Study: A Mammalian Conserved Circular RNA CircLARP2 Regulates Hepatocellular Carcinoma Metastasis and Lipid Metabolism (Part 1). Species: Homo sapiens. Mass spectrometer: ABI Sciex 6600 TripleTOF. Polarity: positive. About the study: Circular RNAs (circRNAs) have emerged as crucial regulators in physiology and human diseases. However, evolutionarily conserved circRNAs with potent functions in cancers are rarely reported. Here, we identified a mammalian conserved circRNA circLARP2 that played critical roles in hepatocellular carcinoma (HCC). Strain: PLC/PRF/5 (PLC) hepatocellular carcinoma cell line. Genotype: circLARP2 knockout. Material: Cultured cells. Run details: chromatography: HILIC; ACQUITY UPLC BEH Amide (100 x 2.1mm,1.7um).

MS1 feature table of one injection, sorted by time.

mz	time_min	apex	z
623.500	2.43	6.5e3	1
749.579	2.43	6.0e3	-
282.192	2.43	4.7e3	1
206.153	2.43	3.2e3	-
740.516	2.45	9.5e3	-
752.515	2.45	4.6e3	-
628.535	2.45	4.6e3	-
740.457	2.45	3.7e3	-
303.173	2.46	7.3e3	1
599.499	2.46	7.2e3	1
730.264	2.46	5.0e3	1
316.309	2.46	4.6e3	-
700.523	2.46	3.4e3	-
720.550	2.47	1.9e4	1
202.215	2.47	1.8e4	-
742.530	2.47	1.0e4	1
770.508	2.47	6.9e3	1
602.518	2.47	5.0e3	-
674.504	2.47	4.8e3	-
702.537	2.48	7.9e3	-
601.520	2.48	5.9e3	-
818.584	2.48	4.6e3	1
714.497	2.48	3.0e3	1
561.521	2.48	2.3e3	-
716.524	2.49	1.9e4	1
692.516	2.49	1.2e4	1
728.515	2.49	7.8e3	1
601.511	2.49	7.3e3	-
726.498	2.49	4.9e3	1
339.287	2.49	3.1e3	1
589.513	2.49	3.0e3	-
792.566	2.50	6.7e3	1
664.520	2.50	3.9e3	1
576.500	2.51	8.0e3	-
700.480	2.51	3.4e3	1
547.464	2.51	2.7e3	1
549.485	2.52	1.4e4	1
690.504	2.52	1.1e4	1
155.153	2.52	3.8e3	-
712.480	2.52	3.0e3	1
